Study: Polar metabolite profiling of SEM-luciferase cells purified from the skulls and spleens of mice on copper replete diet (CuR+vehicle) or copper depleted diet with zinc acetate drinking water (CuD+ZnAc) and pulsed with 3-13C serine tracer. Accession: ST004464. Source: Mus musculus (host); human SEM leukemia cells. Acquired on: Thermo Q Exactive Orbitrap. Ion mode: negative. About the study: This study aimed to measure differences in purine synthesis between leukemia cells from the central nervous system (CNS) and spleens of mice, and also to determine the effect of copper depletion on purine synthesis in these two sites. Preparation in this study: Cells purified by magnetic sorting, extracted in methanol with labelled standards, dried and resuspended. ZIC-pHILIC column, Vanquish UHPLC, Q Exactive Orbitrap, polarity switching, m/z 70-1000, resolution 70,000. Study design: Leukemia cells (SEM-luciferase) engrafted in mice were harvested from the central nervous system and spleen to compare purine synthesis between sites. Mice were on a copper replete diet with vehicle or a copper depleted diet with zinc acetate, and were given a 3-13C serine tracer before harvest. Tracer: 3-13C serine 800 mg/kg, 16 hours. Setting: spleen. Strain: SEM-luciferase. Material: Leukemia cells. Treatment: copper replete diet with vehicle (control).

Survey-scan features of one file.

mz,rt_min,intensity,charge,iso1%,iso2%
286.001,7.57,2.1e6,-,-,-
323.964,7.57,8.9e5,-,-,-
144.007,7.59,3.8e6,-,-,-
145.026,7.59,2.2e6,-,-,-
321.967,7.61,1.7e6,-,-,-
402.118,7.61,1.3e6,-,-,-
161.843,7.61,8.5e5,-,-,-
130.062,7.63,3.6e6,-,-,-
195.811,7.63,2.1e6,-,-,-
196.986,7.63,2.1e6,-,-,-
199.805,7.63,1.7e6,-,-,-
345.028,7.63,1.4e6,-,-,-
166.039,7.63,1.4e6,-,-,-
140.984,7.63,7.6e5,-,-,-
86.001,7.63,7.3e5,-,-,-
198.983,7.63,7.2e5,-,-,-
164.836,7.63,7.2e5,-,-,-
226.018,7.63,5.8e5,-,-,-
448.124,7.63,4.3e5,-,-,-
197.808,7.65,3.1e6,-,-,-
124.988,7.65,1.7e6,-,-,-
512.151,7.65,1.2e6,-,-,-
562.956,7.65,6.6e5,-,-,-
230.998,7.65,5.8e5,-,-,-
216.994,7.67,3.1e6,-,-,-
162.840,7.67,1.9e6,-,-,-
130.051,7.67,1.8e6,-,-,-
285.990,7.67,1.0e6,-,-,-
439.150,7.67,9.8e5,-,-,-
292.056,7.67,8.6e5,-,-,-
78.959,7.67,7.9e5,-,-,-
213.017,7.67,6.0e5,-,-,-
160.842,7.69,1.9e6,-,-,-
243.078,7.69,7.1e5,-,-,-
178.976,7.69,7.1e5,-,-,-
333.019,7.69,4.7e5,-,-,-
70.946,7.71,1.5e6,-,-,-
166.028,7.71,1.1e6,-,-,-
308.982,7.71,7.7e5,-,-,-
552.176,7.71,7.6e5,-,-,-
364.992,7.71,6.8e5,-,-,-
119.048,7.71,3.4e5,-,-,-
182.010,7.72,4.3e6,-,-,-
72.943,7.72,2.7e6,-,-,-
550.179,7.72,1.9e6,-,-,-
275.041,7.72,1.7e6,-,-,-
244.023,7.72,1.7e6,-,-,-
288.121,7.72,1.5e6,-,-,-
217.036,7.72,1.1e6,-,-,-
237.062,7.72,8.0e5,-,-,-
178.992,7.72,7.7e5,-,-,-
185.987,7.72,6.8e5,-,-,-
91.717,7.72,6.5e5,-,-,-
275.055,7.72,5.2e5,-,-,-
293.052,7.72,4.9e5,-,-,-
163.074,7.74,2.8e6,-,-,-
116.007,7.74,2.7e6,-,-,-
201.018,7.74,1.4e6,-,-,-
125.001,7.74,1.0e6,-,-,-
201.022,7.74,1.0e6,-,-,-
382.966,7.74,7.8e5,-,-,-
78.959,7.74,6.7e5,-,-,-
319.092,7.74,6.5e5,-,-,-
187.025,7.74,6.4e5,-,-,-
174.963,7.76,1.8e6,-,-,-
123.062,7.76,1.7e6,-,-,-
391.034,7.76,1.6e6,-,-,-
74.025,7.76,1.4e6,-,-,-
391.090,7.76,1.0e6,-,-,-
305.053,7.76,9.7e5,-,-,-
177.041,7.76,9.0e5,-,-,-
397.965,7.76,8.9e5,-,-,-
72.009,7.76,8.7e5,-,-,-
303.037,7.76,7.7e5,-,-,-
607.136,7.76,6.6e5,-,-,-
229.977,7.76,6.0e5,-,-,-
387.079,7.76,5.0e5,-,-,-
365.054,7.78,3.5e6,1,13,-
551.173,7.78,2.8e6,-,-,-
228.010,7.78,1.8e6,-,-,-
806.282,7.78,1.4e6,-,-,-
185.004,7.78,1.3e6,-,-,-
118.053,7.78,1.2e6,-,-,-
74.940,7.78,5.8e5,-,-,-
262.066,7.78,4.6e5,-,-,-
279.073,7.78,4.0e5,-,-,-
309.064,7.80,4.1e6,-,-,-
183.007,7.80,4.0e6,-,-,-
215.057,7.80,1.5e6,-,-,-
125.025,7.80,1.2e6,-,-,-
308.068,7.80,1.2e6,-,-,-
350.032,7.80,1.2e6,-,-,-
364.058,7.80,9.9e5,-,-,-
155.035,7.80,9.0e5,-,-,-
264.059,7.80,8.4e5,-,-,-
291.073,7.80,5.8e5,-,-,-
399.097,7.80,5.8e5,-,-,-
73.030,7.80,5.6e5,-,-,-
395.066,7.80,5.3e5,-,-,-
169.008,7.80,4.4e5,-,-,-
311.063,7.82,4.0e6,1,19,20
409.100,7.82,1.4e6,-,-,-
174.041,7.82,1.4e6,-,-,-
88.988,7.82,1.2e6,-,-,-
168.043,7.82,1.1e6,-,-,-
235.047,7.82,1.1e6,-,-,-
175.089,7.82,9.2e5,-,-,-
175.041,7.82,9.0e5,-,-,-
397.089,7.82,8.5e5,-,-,-
350.063,7.82,8.4e5,-,-,-
352.029,7.82,8.2e5,-,-,-
357.069,7.84,2.6e6,-,-,-
337.059,7.84,2.2e6,-,-,-
152.996,7.84,2.0e6,-,-,-
368.090,7.84,1.8e6,-,-,-
665.124,7.84,1.7e6,-,-,-
342.077,7.84,1.3e6,-,-,-
263.042,7.84,7.4e5,-,-,-
275.014,7.84,4.2e5,-,-,-
111.020,7.84,3.0e5,-,-,-
422.145,7.86,4.4e6,1,16,-
137.025,7.86,4.6e5,-,-,-
452.155,7.86,4.0e5,-,-,-
422.041,7.88,1.2e6,-,-,-
281.471,7.88,1.2e6,-,-,-
233.067,7.88,9.5e5,-,-,-
165.048,7.88,9.4e5,-,-,-
331.556,7.88,8.1e5,-,-,-
228.082,7.88,6.6e5,-,-,-
279.054,7.88,5.6e5,-,-,-
725.211,7.88,4.5e5,-,-,-
403.150,7.88,3.7e5,-,-,-
363.057,7.88,3.6e5,-,-,-
112.012,7.88,3.6e5,-,-,-
139.985,7.90,3.9e6,-,-,-
563.951,7.90,3.0e6,-,-,-
125.018,7.90,1.9e6,-,-,-
448.124,7.90,1.6e6,-,-,-
468.106,7.90,7.9e5,-,-,-
169.012,7.90,6.1e5,-,-,-
299.102,7.90,5.8e5,-,-,-
431.121,7.90,5.8e5,-,-,-
193.008,7.90,5.5e5,-,-,-
153.020,7.90,5.0e5,-,-,-
664.121,7.92,4.0e6,-,-,-
353.055,7.92,3.4e6,-,-,-
513.096,7.92,3.0e6,1,17,-
334.077,7.92,2.6e6,1,17,-
174.046,7.92,2.0e6,-,-,-
121.030,7.92,1.0e6,-,-,-
336.063,7.92,8.7e5,-,-,-
345.144,7.92,8.6e5,-,-,-
226.049,7.92,8.3e5,-,-,-
223.000,7.92,7.0e5,-,-,-
200.020,7.92,5.6e5,-,-,-
161.036,7.92,5.1e5,-,-,-
764.212,7.92,5.1e5,-,-,-
607.940,7.92,4.8e5,-,-,-
173.046,7.92,4.8e5,-,-,-
123.009,7.92,4.6e5,-,-,-
565.947,7.92,4.5e5,-,-,-
82.770,7.92,3.2e5,-,-,-
197.022,7.93,2.1e6,-,-,-
72.993,7.93,1.9e6,-,-,-
176.043,7.93,1.2e6,-,-,-
139.023,7.93,1.0e6,-,-,-
229.959,7.93,7.4e5,-,-,-
151.004,7.93,5.9e5,-,-,-
549.970,7.93,5.9e5,-,-,-
151.010,7.93,3.5e5,-,-,-
339.059,7.95,4.4e6,-,-,-
137.007,7.95,3.7e6,1,9,-
512.993,7.95,3.7e6,1,22,-
430.010,7.95,2.5e6,-,-,-
135.033,7.95,1.6e6,-,-,-
278.999,7.95,1.2e6,-,-,-
167.005,7.95,1.1e6,-,-,-
331.094,7.95,1.1e6,-,-,-
199.991,7.95,4.9e5,-,-,-
307.049,7.95,4.5e5,-,-,-
92.048,7.95,4.1e5,-,-,-
121.012,7.97,3.3e6,-,-,-
256.096,7.97,2.9e6,-,-,-
165.002,7.97,2.7e6,-,-,-
448.021,7.97,2.4e6,1,24,-
383.987,7.97,1.5e6,-,-,-
359.093,7.97,1.5e6,-,-,-
331.052,7.97,1.3e6,-,-,-
603.057,7.97,1.2e6,-,-,-
379.070,7.97,8.1e5,-,-,-
426.939,7.97,7.8e5,-,-,-
277.975,7.97,7.4e5,-,-,-
116.036,7.97,7.1e5,-,-,-
132.031,7.97,6.6e5,-,-,-
193.036,7.97,4.8e5,-,-,-
229.083,7.97,4.5e5,-,-,-
229.987,7.97,4.0e5,-,-,-
313.165,7.97,3.2e5,-,-,-
663.154,7.99,1.4e6,-,-,-
335.044,7.99,5.8e5,-,-,-
